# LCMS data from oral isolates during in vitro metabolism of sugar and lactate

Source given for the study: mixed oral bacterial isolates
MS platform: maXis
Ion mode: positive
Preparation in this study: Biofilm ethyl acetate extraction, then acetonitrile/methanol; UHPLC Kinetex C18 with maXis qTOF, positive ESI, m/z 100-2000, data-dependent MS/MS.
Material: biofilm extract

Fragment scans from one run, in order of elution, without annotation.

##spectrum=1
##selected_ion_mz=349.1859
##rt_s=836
Mass,rel. int. [%]
349.1854,100
283.0107,13
165.1441,12
198.9580,12
327.1603,12
347.1619,10
256.2545,9
233.0178,9
216.9161,8
281.1056,8
281.0789,7

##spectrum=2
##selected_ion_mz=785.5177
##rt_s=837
Mass,rel. int. [%]
785.5095,100
226.9504,26
184.0702,23
243.9414,19
228.9526,19
248.8852,19
783.8709,16
345.8838,15
311.9279,15
782.5008,14
217.1032,14
575.4915,14
277.9711,14
743.0067,14
150.1309,13
369.2086,13
485.3730,13
336.9268,13
453.2322,13
227.9520,12
649.9050,12
232.9054,12

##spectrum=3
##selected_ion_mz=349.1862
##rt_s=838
Mass,rel. int. [%]
349.1838,100
224.1420,10
347.3401,8
175.9470,6
347.1807,5

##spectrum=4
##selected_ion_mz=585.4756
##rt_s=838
Mass,rel. int. [%]
585.4705,100
583.4609,12
173.1363,11
583.3771,11
570.4993,10
294.9389,10
582.8819,10
184.9640,10
287.9438,9
483.3585,9
220.1170,9
498.4295,9
394.4402,9
135.0017,9
191.1344,9
226.9487,9
543.3129,9
307.1063,9
461.2713,9
134.0898,8
270.9847,8
363.1802,8

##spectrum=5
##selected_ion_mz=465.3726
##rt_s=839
Mass,rel. int. [%]
465.3698,100
463.3550,57
462.3890,17
226.9443,14
135.0042,13
425.3335,12
173.0737,12
123.0794,11
216.9135,11
243.9433,11
400.9933,11
260.9504,10
421.4081,10
226.9908,9
330.2097,9
314.9868,9
315.1952,8
461.3273,8
462.3528,8
463.2101,8
462.3664,7
239.2353,7

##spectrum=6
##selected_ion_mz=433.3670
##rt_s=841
Mass,rel. int. [%]
433.3621,100
226.9544,47
431.3653,17
227.9502,11
431.3064,10
375.2802,10
368.9687,10
294.9432,10
328.1482,10
366.9644,9
134.9996,9
424.7980,9
184.8871,8
158.9656,8
200.9792,8
430.3630,8
129.9807,8
416.3862,8
159.9708,7
320.8563,7
431.2128,7
365.1443,7

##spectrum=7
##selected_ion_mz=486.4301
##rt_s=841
Mass,rel. int. [%]
486.4296,100
484.4094,10
265.9624,9
146.9996,9
447.3841,8
397.3148,8
353.9219,7
420.8898,7
200.9538,7
443.3228,7
448.3444,7
174.1096,7
419.9961,6
444.3291,6
129.9830,6
226.9539,6
214.9601,6
238.1010,6
444.4004,6
216.9271,6
416.3171,6
466.3769,6

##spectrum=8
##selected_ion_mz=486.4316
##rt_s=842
Mass,rel. int. [%]
486.4282,100
216.9235,22
226.9507,13
446.3411,10
329.0280,9
336.9229,8
484.3743,8
265.9591,7
200.9478,7
253.0629,7
446.3696,7
173.1259,7
158.9628,7
273.9545,6
483.4031,6
447.3919,6
305.1499,6
353.0608,6
352.9021,5
362.9831,5
463.3528,5
372.9084,5

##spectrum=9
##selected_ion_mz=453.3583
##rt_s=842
Mass,rel. int. [%]
453.3544,100
451.3579,15
409.3304,11
369.0102,9
228.2397,9
158.1584,9
201.1313,8
254.9978,8
320.8701,7
214.2513,7
437.3294,7
265.9533,7
109.1004,7
315.0042,7
421.3507,5
414.2725,5
385.2416,5
413.4587,5
448.8538,4

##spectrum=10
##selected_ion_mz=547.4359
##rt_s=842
Mass,rel. int. [%]
547.4343,100
545.3647,36
508.5480,31
487.4030,27
298.3456,22
353.9850,22
401.2680,21
150.1265,20
170.9593,19
148.9313,19
357.0396,18
296.3336,18
505.3359,18
134.9994,17
545.4631,17
299.1548,16
132.9860,16
352.8888,15
545.4022,15
361.1881,15
545.5223,15
218.9229,15

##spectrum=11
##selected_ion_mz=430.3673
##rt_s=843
Mass,rel. int. [%]
226.9501,100
158.9662,27
227.9512,13
390.3797,10
364.9727,10
345.9174,10
349.2494,9
226.8138,9
391.1075,9
165.9534,9
336.9959,9
316.3019,8
219.1821,8
430.3700,8
218.2021,8
234.2135,7
416.1988,7
250.0076,6

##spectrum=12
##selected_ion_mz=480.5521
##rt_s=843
Mass,rel. int. [%]
480.5511,100
342.2111,12
226.9501,11
364.8852,11
415.3384,11
436.9923,11
228.2637,11
330.2420,10
478.7361,10
439.1292,9
439.0791,9
478.5461,9
348.2273,9
197.9685,8
218.9229,8
443.3347,8
478.3825,8
270.9848,8
216.9251,8
461.4211,7
437.3669,7
184.8882,7

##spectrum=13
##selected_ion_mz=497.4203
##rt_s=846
Mass,rel. int. [%]
497.4173,100
226.9533,16
495.4059,6
362.9302,6
158.9653,4
382.3256,3
481.1433,3
495.5735,3
123.1170,3
228.1978,3
459.3271,2
302.0013,2
239.2600,2
494.5575,2
475.3982,2
294.9431,2
440.4359,2
495.3079,2
184.9859,2
216.9223,2
255.9396,2
494.4039,2

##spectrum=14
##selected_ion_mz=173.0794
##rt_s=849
Mass,rel. int. [%]
173.0776,100
148.9730,11
158.1040,8
160.1091,7
134.0943,6
156.0751,6
150.9758,6
171.0892,5
135.1056,5
159.0881,5
157.0775,4

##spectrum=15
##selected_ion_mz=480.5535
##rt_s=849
Mass,rel. int. [%]
480.5471,100
242.2818,31
226.9477,16
275.1512,11
393.2825,11
413.2682,11
436.1891,11
309.3251,10
311.1233,10
218.9189,10
203.1796,9
259.9183,9
436.4802,9
274.0562,8
415.3216,8
256.2639,8
364.8847,7
478.3181,7
478.2305,7
342.8736,7
445.3015,7
260.9460,6

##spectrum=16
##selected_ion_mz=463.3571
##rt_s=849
Mass,rel. int. [%]
463.3528,100
461.3378,51
270.9794,41
135.0013,35
158.9644,34
226.9507,29
447.3155,26
393.2035,25
403.3431,23
444.8985,22
396.1689,21
251.2075,20
242.9181,19
266.9632,19
461.2793,19
226.9813,18
396.0104,17
133.1327,16
307.2599,16
288.9677,15
256.9142,15
175.9495,15

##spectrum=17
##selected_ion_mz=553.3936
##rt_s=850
Mass,rel. int. [%]
550.6304,100
553.3885,61
551.6315,46
508.5429,16
313.1815,11
298.3478,6
299.3465,5
158.9660,5
509.5589,5
226.9495,4
142.9409,4
314.1813,4
358.3228,4

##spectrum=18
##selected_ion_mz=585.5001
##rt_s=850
Mass,rel. int. [%]
585.4944,100
266.1756,17
583.4058,11
247.1765,11
226.9505,10
382.9946,7
243.9419,6
542.3853,5
270.9879,5
309.9942,5
257.1537,5
386.1833,5
186.0889,5
324.3622,5
448.8914,5
461.3438,5
433.2516,5
135.0043,4
248.1856,4
583.5308,4
583.4437,4
303.2441,4

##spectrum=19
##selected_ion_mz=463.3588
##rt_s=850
Mass,rel. int. [%]
461.3367,100
200.9550,95
270.9819,63
243.9441,63
160.9714,62
206.0493,61
158.9627,59
328.9555,59
150.1261,57
164.1457,56
403.3554,56
253.1640,54
226.9485,53
260.9507,52
136.0048,51
461.2852,51
184.9828,47
461.5452,46
133.1007,45
461.2369,44
397.0015,42
417.0027,41

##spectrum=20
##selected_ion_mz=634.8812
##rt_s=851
Mass,rel. int. [%]
158.9633,100
226.9507,73
430.9083,33
347.2171,32
362.9222,28
150.1269,26
135.0007,26
252.8760,23
632.6083,21
479.2804,20
345.2042,20
361.2357,19
278.2832,17
429.3315,17
346.2033,17
129.9864,17
430.3338,16
265.9616,15
569.3811,14
171.0607,12
283.8585,12
203.0663,12

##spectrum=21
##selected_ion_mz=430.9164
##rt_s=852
Mass,rel. int. [%]
226.9509,100
158.9639,22
227.9528,15
429.3213,12
362.9191,9
424.2607,7
190.0988,6
227.1409,6
191.1732,5
365.1366,5
228.9565,5
428.3172,5
236.2038,5
276.0704,5
151.1278,5
184.9778,5
429.3682,4

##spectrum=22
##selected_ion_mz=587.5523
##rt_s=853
Mass,rel. int. [%]
587.5480,100
585.4905,61
200.9452,18
216.9253,16
124.0463,15
226.9519,15
365.0567,14
150.1239,13
569.4359,13
406.2151,13
164.9246,12
135.0085,12
235.2443,12
316.1960,12
568.2587,12
218.9212,11
501.9554,11
520.2669,11
271.2505,11
325.2093,11
585.3505,11
247.1840,11

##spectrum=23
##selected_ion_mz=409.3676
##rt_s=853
Mass,rel. int. [%]
409.3645,100
135.0016,9
216.9195,8
284.2481,6
191.1787,6
270.9769,6
176.0688,5
219.1853,5
204.0037,4
129.9875,4
343.2136,4
339.0417,4
367.2579,4
283.2404,4
285.2422,4
407.2466,4
131.0858,3
207.2169,3
407.3562,3
118.1315,3
269.1830,3
403.7600,3

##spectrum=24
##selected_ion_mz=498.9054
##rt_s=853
Mass,rel. int. [%]
226.9501,100
362.9254,23
158.9655,22
461.3387,21
139.1447,14
265.9763,14
294.9472,14
174.9561,13
399.2856,13
365.9699,12
90.9770,12
496.2849,12
430.9110,11
162.0441,10
496.2200,10
496.3716,10
304.9765,9
91.0776,9
418.2928,9
432.3705,9
458.9710,9
495.5774,8

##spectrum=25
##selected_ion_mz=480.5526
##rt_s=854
Mass,rel. int. [%]
480.5489,100
343.0515,13
119.0895,12
372.9781,12
410.9581,12
394.2116,11
441.1381,11
329.2559,11
438.3295,10
478.4225,10
336.3245,10
459.1204,9
411.3334,9
474.2882,8
343.0184,7
436.4814,7
435.2640,6
477.3033,6

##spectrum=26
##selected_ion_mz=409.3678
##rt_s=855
Mass,rel. int. [%]
409.3658,100
184.0775,26
270.9776,12
285.2555,10
135.0061,9
351.2012,9
407.3623,9
199.1465,9
407.1822,8
271.9769,8
197.1348,7
406.3152,7
407.2705,7
338.2907,7
253.1834,6
205.0396,6
283.2506,6
407.3268,6

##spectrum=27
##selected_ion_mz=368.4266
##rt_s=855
Mass,rel. int. [%]
368.4237,100
135.0018,18
234.0218,12
327.2401,10
157.0941,9
231.1324,9
158.9629,9
184.8884,9
301.2101,8
193.1982,7
278.9679,7
366.2097,6
366.1386,6
301.2343,6
324.3311,6
366.3658,5
300.1852,5

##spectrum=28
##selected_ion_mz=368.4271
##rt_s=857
Mass,rel. int. [%]
368.4278,100
366.1450,21
324.3233,12
312.3328,10
121.0852,9
125.1347,8
331.3391,7
325.0979,7
327.2276,7
132.9930,6
213.1373,6
313.3289,6
158.0934,6
217.0924,6
286.1705,6
309.2173,5
253.0157,5
366.3507,4
366.2135,4
231.0144,3
329.2485,3

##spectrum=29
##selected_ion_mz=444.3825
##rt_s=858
Mass,rel. int. [%]
444.3813,100
243.9371,15
210.1983,13
441.3050,12
135.0041,12
226.9480,11
400.2244,10
331.2774,10
158.9639,9
309.9876,9
161.1686,8
385.1676,8
442.4271,8
184.9831,7
424.3506,7
173.0841,6
241.9916,6
311.9353,6
214.8928,6
229.2271,6
239.9530,5

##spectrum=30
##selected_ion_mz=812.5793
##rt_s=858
Mass,rel. int. [%]
150.1268,100
151.1312,25
226.9523,25
265.9610,21
270.9789,16
745.6140,15
184.0838,15
107.9642,10
809.6067,10
129.9874,9
260.9626,9
809.6959,9
606.5563,9
268.9537,8
471.9314,8
227.9642,8
158.9638,8
746.5895,8
135.0008,8
136.1094,8
727.4342,8
217.0996,8

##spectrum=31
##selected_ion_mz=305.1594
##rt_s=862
Mass,rel. int. [%]
305.1586,100
303.1449,10
164.9167,6
264.0709,5
249.1491,4
289.1541,4
230.0774,4

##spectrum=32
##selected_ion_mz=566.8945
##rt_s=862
Mass,rel. int. [%]
226.9534,100
362.9272,38
158.9622,28
310.3062,28
520.5613,19
563.5141,18
430.9072,17
294.9409,17
564.4350,16
564.6387,15
514.9731,14
331.0236,13
552.5040,13
216.9253,12
499.4297,12
134.9994,12
564.5121,12
265.9565,11
282.2739,11
565.3621,11
564.5995,11
182.8938,10

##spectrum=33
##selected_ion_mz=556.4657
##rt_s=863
Mass,rel. int. [%]
556.4638,100
226.9528,24
553.6430,16
352.8939,13
509.5374,12
281.2092,11
553.3182,11
553.3608,10
136.1093,9
129.9896,9
122.0943,8
351.9173,8
554.5736,8
487.3681,8
134.0322,7
553.8333,7
311.2957,7
354.8945,7
420.8906,7
422.9412,7
217.9433,7
270.9711,7

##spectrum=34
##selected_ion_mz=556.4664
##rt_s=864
Mass,rel. int. [%]
556.4617,100
226.9502,10
284.9033,10
135.0029,9
241.1194,9
216.9207,8
157.0813,8
349.8891,8
169.1034,8
539.9686,7
150.1261,7
336.9430,7
256.2131,7
285.9243,7
553.5802,7
352.9076,7
547.6261,7
200.9491,6
277.2317,6
486.3689,6
288.2646,6
340.2073,6

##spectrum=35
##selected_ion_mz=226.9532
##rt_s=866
Mass,rel. int. [%]
158.9664,100
167.1788,91
170.1615,59
90.9732,58
114.1296,58
152.1325,55
212.1245,50
208.1748,48
114.0934,47
184.2057,47
185.2079,41
143.9630,40
211.1083,40
185.1145,38
167.0630,37
159.0232,36
159.9607,33
183.0851,32
171.0922,30

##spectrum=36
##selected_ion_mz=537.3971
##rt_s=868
Mass,rel. int. [%]
537.3956,100
226.9515,56
265.9583,35
336.9268,27
332.1581,26
334.9459,23
129.9888,22
216.9193,19
401.9461,19
402.8204,19
167.9593,19
282.2694,18
135.1174,18
535.5433,17
305.1952,17
268.2953,16
285.3364,16
162.0667,16
412.2335,16
472.9139,16
520.4980,15
535.5018,15

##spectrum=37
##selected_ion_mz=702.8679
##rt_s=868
Mass,rel. int. [%]
430.9123,100
226.9506,62
158.9632,30
566.8879,28
698.9894,21
498.9057,18
184.0752,18
294.9360,12
700.6640,12
699.4842,10
369.3506,9
412.8560,9
135.0041,9
200.9507,9
226.8858,9
335.2213,9
568.8798,9
150.1282,8
634.8713,8
362.9231,8
567.8787,8
270.9825,8

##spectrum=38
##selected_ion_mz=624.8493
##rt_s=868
Mass,rel. int. [%]
622.0289,100
623.0303,14
331.9550,13
477.9912,12
374.9713,12
540.0152,10
267.9434,10
488.8894,9
558.0134,9
352.8979,9
254.9312,9
391.9700,9
413.9735,9
362.9175,9
420.8818,8
541.0107,8
393.9659,8
340.2057,8
326.1931,8
475.9966,8
415.9716,7
489.8826,7

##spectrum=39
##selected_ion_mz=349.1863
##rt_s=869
Mass,rel. int. [%]
349.1845,100
95.0904,12
150.1289,11
164.1432,10
183.1685,9
264.1130,9
230.0593,8
314.1429,7
136.1163,7
134.0922,6
226.0321,6
240.0546,6
347.1547,6
236.9228,4

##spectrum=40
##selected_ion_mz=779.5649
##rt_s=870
Mass,rel. int. [%]
779.5693,100
226.9493,29
216.9192,15
776.6192,13
775.6467,12
200.9647,12
150.1286,12
158.9656,12
265.9792,11
734.5148,11
356.1901,11
427.8464,10
610.1786,10
645.4807,10
711.8181,10
647.5595,10
151.1325,10
402.8602,10
666.8506,10
329.1579,9
449.8789,9
538.8411,9

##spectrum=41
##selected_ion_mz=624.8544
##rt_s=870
Mass,rel. int. [%]
622.0281,100
623.0363,37
540.0074,20
216.9211,16
420.8807,16
558.0193,15
477.9826,13
413.9849,12
158.9642,12
430.9187,12
340.1974,11
226.9526,11
621.4016,11
352.8976,11
168.0005,9
204.9710,9
558.4987,8
134.9971,8
334.9276,8
297.1342,8
210.9057,8
310.0119,8
